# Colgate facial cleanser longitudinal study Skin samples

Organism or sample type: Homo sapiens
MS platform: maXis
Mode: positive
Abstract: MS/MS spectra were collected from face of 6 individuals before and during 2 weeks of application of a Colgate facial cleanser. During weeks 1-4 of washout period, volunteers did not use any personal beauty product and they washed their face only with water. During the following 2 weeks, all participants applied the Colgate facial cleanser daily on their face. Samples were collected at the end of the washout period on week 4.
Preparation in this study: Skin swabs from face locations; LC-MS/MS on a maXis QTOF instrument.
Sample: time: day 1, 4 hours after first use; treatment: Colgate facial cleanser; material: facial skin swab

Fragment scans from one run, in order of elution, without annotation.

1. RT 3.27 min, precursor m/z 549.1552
95.050	3%
137.061	3%
151.034	3%
151.120	3%
163.038	2%
163.080	3%
169.061	3%
177.096	3%
181.047	6%
183.054	3%
191.140	2%
207.110	2%
221.036	4%
233.083	6%
233.112	3%
236.084	3%
251.087	2%
263.167	2%
267.104	2%
274.102	2%
283.144	3%
314.236	3%
337.103	19%
337.157	4%
337.195	7%
338.106	8%
339.106	3%
342.158	3%
351.162	3%
391.171	4%
403.091	4%
403.181	3%
417.122	3%
433.218	3%
534.145	4%
549.152	100%

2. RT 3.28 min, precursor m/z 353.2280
107.083	6%
131.050	9%
142.097	6%
161.090	2%
163.111	6%
184.079	10%
189.131	7%
191.203	8%
193.120	4%
207.103	9%
237.101	6%
238.133	4%
252.138	6%
275.158	8%
279.178	9%
290.201	7%
298.191	6%
306.206	4%
308.080	10%
313.066	4%
315.156	7%
315.230	9%
317.217	9%
319.190	9%
333.202	12%
335.224	3%
337.149	3%
337.326	5%
351.176	28%
351.214	32%
351.260	6%
353.226	100%

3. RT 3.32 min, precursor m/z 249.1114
99.048	68%
102.096	56%
167.107	87%
167.212	18%
173.103	100%
191.121	69%
201.091	61%
204.076	61%
215.021	34%
215.115	41%
216.079	82%
231.103	40%
231.138	55%
233.154	65%

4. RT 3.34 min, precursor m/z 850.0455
99.043	4%
152.992	4%
157.098	7%
160.051	4%
181.050	7%
197.093	4%
254.972	6%
260.092	5%
303.201	5%
307.065	6%
309.110	3%
317.946	3%
331.125	6%
343.111	4%
351.233	4%
352.166	3%
359.940	4%
367.233	3%
388.650	4%
408.204	4%
419.103	5%
431.751	4%
431.941	4%
443.000	4%
451.298	4%
453.292	6%
480.028	4%
535.217	4%
543.971	9%
563.971	9%
607.299	3%
675.984	7%
808.005	100%
809.016	23%
826.371	5%
850.058	33%

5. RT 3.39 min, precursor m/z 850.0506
163.075	5%
175.995	4%
209.081	3%
223.113	4%
223.141	4%
223.969	5%
231.066	4%
261.135	4%
263.082	5%
266.140	4%
266.936	4%
275.151	4%
300.065	5%
317.101	3%
319.944	5%
338.961	4%
340.914	4%
343.128	4%
355.118	4%
365.112	3%
368.220	4%
389.204	3%
431.959	7%
443.007	4%
452.960	4%
454.956	4%
465.291	3%
471.961	5%
501.195	4%
655.965	6%
656.012	6%
675.966	5%
808.011	100%
808.171	5%
809.018	16%
850.047	26%

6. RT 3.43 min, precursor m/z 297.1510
86.063	6%
95.087	14%
107.052	5%
127.071	5%
131.052	6%
136.080	5%
143.083	6%
153.094	6%
156.113	5%
157.089	6%
159.081	8%
161.095	8%
162.093	6%
167.148	5%
171.079	5%
176.082	5%
179.056	6%
179.147	6%
184.104	5%
211.075	49%
214.098	5%
216.120	5%
218.063	5%
219.173	5%
221.096	11%
225.098	8%
237.090	20%
238.197	6%
239.237	16%
253.116	5%
253.155	6%
257.241	12%
263.161	8%
279.137	100%
281.142	7%
295.152	24%

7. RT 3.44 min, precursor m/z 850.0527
173.991	7%
194.106	11%
195.126	11%
211.124	8%
225.936	7%
230.919	8%
232.124	7%
276.138	9%
279.120	7%
284.104	7%
288.004	8%
299.915	7%
315.937	9%
319.009	7%
340.914	11%
357.180	8%
359.927	12%
375.138	7%
387.152	13%
417.152	7%
431.152	7%
465.273	8%
495.174	9%
519.285	7%
523.972	8%
539.236	11%
551.320	7%
563.963	7%
566.900	7%
609.329	8%
655.951	8%
676.030	11%
807.990	100%
808.991	19%
809.072	13%
848.348	7%

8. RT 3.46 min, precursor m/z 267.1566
108.045	14%
121.104	12%
127.109	10%
131.090	8%
166.061	11%
166.099	9%
181.011	6%
181.191	9%
188.049	7%
206.085	10%
207.103	11%
207.127	8%
211.087	10%
223.119	6%
249.145	14%
249.191	10%
250.163	11%
251.198	4%
265.185	7%
267.155	100%

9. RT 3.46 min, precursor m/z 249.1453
117.092	9%
144.122	7%
158.107	4%
171.112	3%
171.135	5%
173.083	4%
185.064	6%
203.089	3%
231.130	10%
247.132	5%
249.142	100%

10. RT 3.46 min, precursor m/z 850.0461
121.100	9%
187.100	7%
207.065	8%
236.972	9%
237.074	6%
256.962	8%
271.933	6%
299.915	10%
305.190	7%
315.221	7%
319.927	8%
331.127	6%
338.221	7%
367.136	9%
369.097	6%
385.145	6%
421.261	6%
424.228	7%
439.097	7%
451.956	8%
469.987	7%
495.247	8%
525.109	7%
535.140	6%
543.944	7%
543.974	8%
547.150	8%
551.984	6%
664.705	6%
675.959	16%
675.999	6%
726.245	7%
773.364	7%
807.982	100%
809.007	17%
847.272	7%

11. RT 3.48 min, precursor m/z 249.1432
80.992	9%
97.067	7%
99.075	10%
100.041	11%
172.105	5%
190.083	10%
191.105	11%
199.075	3%
209.108	8%
243.035	3%
247.159	8%
249.143	100%

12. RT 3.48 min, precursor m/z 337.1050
99.041	57%
139.070	36%
149.059	11%
151.046	47%
151.103	37%
156.098	48%
175.078	46%
176.958	26%
191.149	39%
195.090	27%
204.119	51%
207.093	32%
219.143	29%
221.103	34%
224.091	34%
238.129	53%
247.200	25%
285.181	52%
291.115	8%
293.111	31%
301.138	52%
301.208	28%
303.155	37%
305.146	39%
313.217	50%
317.168	43%
321.213	52%
334.918	35%
335.144	52%
335.184	100%

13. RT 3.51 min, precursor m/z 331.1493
141.087	63%
142.088	53%
149.059	85%
151.076	53%
153.073	60%
155.108	88%
167.030	74%
167.062	54%
169.085	56%
172.105	67%
173.143	68%
175.070	62%
175.139	68%
179.100	70%
190.119	54%
195.031	56%
198.137	80%
209.057	70%
211.093	60%
213.098	70%
219.059	88%
228.062	56%
235.170	65%
248.007	56%
251.126	55%
253.063	65%
253.112	95%
270.109	63%
287.122	71%
293.201	60%
295.207	100%
297.164	72%
299.084	57%
311.237	83%
313.145	56%
326.128	53%

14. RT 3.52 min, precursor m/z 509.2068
93.065	7%
105.057	8%
151.077	6%
152.046	8%
163.124	7%
175.026	6%
179.103	6%
180.082	6%
181.051	100%
182.060	13%
184.040	5%
199.050	13%
199.074	5%
205.091	7%
221.101	7%
235.148	6%
242.113	7%
263.180	7%
265.159	5%
296.125	7%
314.172	6%
319.212	7%
343.107	11%
344.111	9%
346.011	6%
355.132	6%
361.174	6%
379.200	7%
445.257	7%
489.286	9%
491.284	7%
493.251	8%
506.262	6%
506.289	6%
507.210	7%
507.256	22%

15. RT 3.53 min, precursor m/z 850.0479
83.051	10%
145.106	6%
167.057	9%
179.069	7%
179.105	8%
182.980	10%
183.071	7%
187.144	6%
193.076	7%
225.121	8%
230.917	6%
245.932	8%
275.171	6%
287.133	7%
290.135	7%
308.968	11%
311.197	6%
340.914	8%
385.114	6%
408.977	6%
416.190	6%
431.931	7%
436.261	7%
465.243	9%
467.268	6%
471.964	7%
523.317	9%
525.170	7%
525.281	7%
563.958	9%
623.231	6%
675.972	14%
710.295	7%
807.994	100%
809.016	21%
850.036	57%

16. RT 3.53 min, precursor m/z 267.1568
97.108	99%
131.082	84%
137.061	50%
149.096	49%
153.081	74%
163.119	57%
169.052	85%
177.115	52%
184.081	69%
191.120	84%
193.120	77%
219.002	74%
227.131	100%
229.018	77%
231.136	59%
243.126	52%
248.132	75%
249.160	76%
251.163	89%
261.111	76%
265.156	66%

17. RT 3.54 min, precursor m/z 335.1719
99.040	37%
108.137	10%
141.095	27%
147.086	9%
149.048	31%
162.062	27%
165.121	34%
176.077	21%
185.117	35%
191.062	16%
195.118	28%
197.060	17%
203.117	20%
227.182	15%
239.106	27%
253.082	30%
263.169	32%
265.127	30%
280.163	20%
283.204	29%
289.126	28%
297.194	28%
300.177	10%
301.089	26%
315.189	19%
317.185	27%
319.098	11%
333.157	100%
333.199	14%

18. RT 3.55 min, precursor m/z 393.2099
95.044	11%
97.060	13%
122.028	9%
123.079	16%
127.071	19%
135.076	17%
135.111	10%
166.082	14%
173.131	23%
176.078	16%
187.097	9%
189.123	18%
190.096	10%
195.107	9%
196.096	12%
205.117	12%
207.097	11%
209.151	9%
211.083	11%
233.142	9%
237.101	10%
262.099	11%
275.187	9%
293.177	9%
331.183	9%
333.172	12%
339.209	12%
341.233	10%
349.089	9%
349.174	10%
355.207	9%
373.191	15%
375.167	13%
375.206	21%
391.196	60%
393.209	100%

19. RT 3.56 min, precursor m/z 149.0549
149.054	100%
149.088	19%
149.460	4%

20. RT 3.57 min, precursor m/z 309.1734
99.080	16%
101.057	23%
105.064	12%
107.056	18%
108.043	14%
121.097	12%
141.080	12%
155.099	34%
165.071	13%
167.076	14%
168.874	15%
183.116	14%
189.141	11%
193.120	14%
197.118	13%
214.115	11%
215.131	10%
229.182	10%
237.055	10%
245.038	30%
250.188	10%
251.064	18%
257.161	20%
262.098	11%
265.147	11%
268.269	14%
273.161	12%
275.178	23%
275.209	14%
290.196	14%
291.200	11%
292.156	13%
293.099	10%
293.221	17%
307.172	22%
309.170	100%

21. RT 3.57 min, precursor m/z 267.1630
83.089	60%
95.085	56%
119.055	68%
151.059	62%
160.111	71%
166.052	57%
169.073	54%
183.101	100%
185.057	66%
189.094	32%
207.103	52%
207.132	56%
227.025	52%
229.211	40%
231.139	54%
249.101	24%
249.175	24%
250.183	59%

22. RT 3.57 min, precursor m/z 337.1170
107.091	34%
117.085	26%
125.085	55%
147.107	46%
149.090	9%
161.077	26%
173.090	43%
177.086	34%
195.053	30%
201.025	57%
204.118	39%
215.164	50%
220.123	26%
223.040	23%
232.116	33%
235.048	21%
235.089	20%
241.060	18%
243.165	28%
275.123	34%
285.187	30%
289.138	25%
290.202	28%
303.157	34%
311.144	23%
316.073	19%
318.171	31%
319.147	30%
320.216	20%
335.110	21%
335.172	100%

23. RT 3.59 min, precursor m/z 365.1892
99.043	16%
111.043	18%
133.090	18%
139.077	45%
163.077	19%
167.070	67%
168.084	29%
171.080	14%
179.071	21%
179.131	20%
199.163	22%
209.079	15%
211.132	18%
215.102	23%
215.138	25%
229.189	19%
233.157	32%
235.130	16%
237.105	21%
247.129	26%
249.114	27%
251.125	27%
264.122	15%
277.008	22%
284.172	22%
307.156	26%
309.167	19%
320.152	30%
323.191	14%
329.183	19%
333.142	16%
337.087	19%
347.181	20%
349.199	14%
363.181	100%
363.213	64%

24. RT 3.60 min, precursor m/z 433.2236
110.108	13%
119.090	10%
133.054	17%
153.066	14%
167.077	17%
171.103	20%
189.135	10%
190.135	12%
208.082	12%
217.117	20%
221.077	12%
236.172	13%
246.140	11%
249.077	11%
249.145	15%
283.177	10%
297.187	10%
307.174	100%
315.076	13%
319.118	10%
333.191	14%
348.178	11%
349.181	24%
352.226	11%
361.186	20%
369.197	10%
377.225	13%
380.177	12%
381.246	13%
387.140	13%
397.254	13%
413.154	10%
415.140	11%
415.210	10%
431.205	24%
433.225	31%

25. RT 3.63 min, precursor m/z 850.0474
167.935	5%
205.050	4%
207.069	6%
211.075	4%
236.961	4%
240.124	4%
250.924	5%
253.120	4%
258.975	5%
291.157	4%
297.076	5%
299.934	5%
339.946	4%
375.136	5%
383.122	4%
407.200	6%
421.260	6%
435.260	4%
451.226	4%
454.253	4%
458.259	5%
460.980	6%
467.267	6%
471.952	4%
507.256	5%
525.287	4%
535.131	4%
563.959	7%
655.988	5%
675.977	11%
676.983	5%
695.974	4%
808.003	100%
809.006	12%
809.997	6%
850.041	40%

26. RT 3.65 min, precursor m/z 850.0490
105.072	5%
193.081	6%
219.053	4%
237.113	4%
241.117	6%
241.947	4%
243.933	5%
245.938	5%
260.026	4%
265.108	5%
297.149	4%
304.189	5%
327.124	5%
365.213	5%
369.955	8%
371.111	5%
391.937	4%
433.255	5%
435.228	5%
436.228	5%
447.191	5%
451.974	5%
471.946	4%
497.225	5%
563.967	6%
583.985	5%
606.319	5%
666.268	4%
672.209	6%
675.970	18%
696.001	5%
696.942	4%
807.999	100%
809.015	24%
811.024	5%
850.044	35%

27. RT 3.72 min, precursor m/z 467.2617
133.087	9%
143.109	7%
153.090	7%
156.076	6%
156.109	7%
184.080	7%
190.087	8%
193.111	9%
195.137	7%
197.115	6%
233.100	9%
236.137	7%
239.089	13%
239.147	6%
243.152	10%
245.141	7%
247.012	6%
251.120	11%
263.180	7%
265.135	20%
267.158	12%
273.074	7%
285.187	10%
292.159	8%
294.180	7%
296.188	8%
322.146	7%
353.109	10%
367.172	10%
391.219	7%
428.291	7%
432.160	9%
451.189	9%
465.204	11%
465.245	50%
467.262	100%

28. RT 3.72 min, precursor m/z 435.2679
95.091	15%
97.066	6%
125.100	7%
133.103	6%
145.068	7%
148.054	6%
156.102	5%
167.073	8%
169.103	6%
173.080	7%
183.061	8%
184.110	9%
193.123	7%
197.131	8%
199.184	6%
201.011	6%
209.077	7%
225.110	5%
235.102	9%
236.097	7%
239.091	5%
242.148	6%
257.110	6%
308.964	6%
320.169	6%
326.068	5%
371.216	6%
372.150	5%
373.201	6%
375.176	5%
379.174	6%
417.262	8%
419.209	6%
433.225	12%
433.253	11%
435.271	100%

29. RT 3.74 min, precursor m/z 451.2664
123.053	5%
127.073	5%
137.059	7%
143.107	6%
165.127	6%
185.084	6%
189.119	7%
215.125	4%
222.112	6%
243.144	5%
245.142	6%
246.142	6%
249.146	6%
253.112	4%
255.064	5%
293.171	9%
303.084	4%
307.197	6%
309.128	4%
309.165	5%
311.238	6%
318.121	5%
336.143	5%
336.190	6%
355.121	5%
363.095	5%
379.174	5%
393.197	4%
414.221	6%
431.222	7%
432.233	4%
433.223	9%
434.208	4%
449.217	8%
449.259	19%
451.267	100%

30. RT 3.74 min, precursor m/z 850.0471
169.083	4%
181.097	5%
201.124	4%
209.089	5%
210.081	4%
235.104	4%
239.102	4%
243.931	4%
249.180	4%
250.160	5%
261.117	6%
269.163	4%
315.182	5%
319.937	4%
358.113	4%
387.135	4%
389.192	7%
392.190	6%
399.151	5%
405.226	4%
435.234	5%
441.993	4%
446.286	5%
467.139	6%
469.254	5%
471.963	4%
477.271	4%
483.264	7%
489.175	4%
551.219	4%
583.976	4%
655.978	6%
675.983	7%
808.003	100%
808.996	20%
850.049	39%

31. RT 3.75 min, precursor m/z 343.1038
99.047	13%
119.087	14%
127.118	10%
133.107	13%
137.058	13%
142.136	20%
147.115	11%
149.090	13%
155.070	18%
163.073	70%
164.074	15%
181.048	100%
181.088	13%
182.053	15%
184.169	13%
185.119	12%
199.063	13%
207.136	15%
222.063	10%
222.156	13%
224.133	12%
230.139	12%
247.071	12%
267.151	11%
273.182	13%
281.139	11%
291.200	17%
307.068	12%
307.185	24%
309.201	31%
323.178	14%
323.215	10%
326.203	13%
327.189	12%
341.193	11%
341.252	14%

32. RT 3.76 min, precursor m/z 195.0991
111.083	12%
159.106	4%
195.099	100%

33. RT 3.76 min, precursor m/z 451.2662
107.082	7%
141.090	8%
153.090	6%
175.039	5%
183.099	6%
184.071	8%
191.103	7%
191.148	7%
201.142	6%
201.164	8%
203.073	8%
207.072	6%
213.105	7%
229.149	11%
233.076	7%
236.138	8%
252.127	6%
261.169	8%
271.167	6%
272.067	6%
274.158	7%
276.174	6%
280.068	8%
299.101	6%
301.213	6%
320.199	6%
335.189	18%
381.278	7%
413.228	7%
415.172	6%
415.252	6%
431.233	11%
433.230	6%
449.213	13%
449.252	43%
451.266	100%

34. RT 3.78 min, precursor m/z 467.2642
123.050	7%
131.049	7%
137.061	7%
140.041	8%
149.099	8%
164.078	6%
166.087	7%
180.078	9%
181.049	7%
190.121	8%
199.090	6%
206.077	7%
211.162	6%
217.075	8%
221.120	6%
231.136	7%
233.135	7%
239.099	11%
239.142	7%
245.139	6%
259.180	8%
265.148	8%
266.095	8%
297.106	7%
309.162	6%
321.127	7%
333.171	8%
351.196	10%
373.198	7%
377.204	11%
409.231	7%
449.267	10%
450.266	8%
454.141	6%
465.259	37%
467.264	100%

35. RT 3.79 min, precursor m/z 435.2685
107.045	7%
141.093	8%
147.086	10%
151.072	9%
159.119	8%
167.066	12%
171.108	7%
179.088	6%
179.105	6%
179.149	7%
180.143	9%
181.048	21%
183.028	7%
183.063	8%
193.089	6%
193.160	11%
195.067	6%
218.115	6%
231.151	8%
233.115	6%
243.125	11%
245.139	8%
251.177	6%
261.170	6%
266.112	9%
267.149	6%
296.062	7%
338.104	8%
375.206	8%
401.249	9%
406.121	7%
415.077	7%
417.271	8%
433.204	10%
433.254	21%
435.266	100%

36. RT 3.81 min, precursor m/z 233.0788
169.081	89%
174.998	90%
215.130	92%
217.131	100%

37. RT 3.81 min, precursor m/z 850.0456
162.013	4%
165.085	4%
173.057	4%
175.991	3%
177.057	3%
181.046	4%
195.099	3%
217.020	4%
225.926	5%
230.930	4%
234.080	4%
237.974	4%
253.084	3%
277.076	5%
301.134	4%
307.187	4%
319.934	7%
331.118	4%
359.949	4%
365.144	5%
415.142	4%
431.958	4%
435.227	5%
439.210	3%
439.278	5%
451.261	4%
522.232	4%
523.948	4%
563.964	10%
584.986	5%
633.276	4%
675.982	6%
807.999	100%
809.006	19%
832.305	4%
850.050	24%

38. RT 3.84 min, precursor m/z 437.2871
83.054	3%
95.052	6%
147.037	4%
152.070	3%
155.107	4%
159.080	4%
159.107	9%
165.091	5%
177.090	3%
181.046	3%
183.135	3%
184.085	3%
209.115	4%
220.180	3%
244.141	3%
246.147	4%
249.150	3%
270.129	3%
278.168	4%
279.120	3%
285.127	4%
295.177	5%
320.192	4%
335.178	5%
337.102	6%
348.166	3%
367.224	4%
375.217	5%
375.265	3%
419.288	4%
419.326	3%
421.212	3%
426.983	4%
435.231	23%
435.267	18%
437.284	100%

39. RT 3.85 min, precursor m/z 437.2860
160.098	5%
160.117	3%
165.090	4%
167.068	4%
169.122	4%
177.127	5%
187.154	5%
193.090	4%
207.139	5%
217.146	4%
225.081	4%
233.078	4%
245.129	3%
249.146	3%
261.200	5%
262.090	3%
264.080	4%
277.090	3%
287.118	3%
290.084	3%
306.196	4%
336.219	3%
339.206	3%
351.206	3%
370.151	3%
375.152	4%
377.243	5%
385.214	6%
400.203	3%
418.249	3%
419.246	3%
419.283	6%
435.209	9%
435.237	11%
435.271	19%
437.285	100%

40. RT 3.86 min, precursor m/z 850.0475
95.084	6%
121.099	9%
167.067	17%
186.064	6%
195.099	7%
203.105	7%
221.138	6%
227.925	6%
237.078	8%
262.166	7%
299.064	7%
316.130	6%
319.928	11%
329.971	6%
343.197	6%
356.136	6%
359.941	7%
426.225	7%
431.949	11%
457.162	6%
463.254	6%
531.314	6%
563.251	6%
563.970	10%
583.978	8%
593.217	6%
635.971	10%
655.967	10%
675.994	26%
676.982	9%
695.973	6%
767.282	6%
805.315	6%
807.993	100%
808.999	12%
850.047	37%
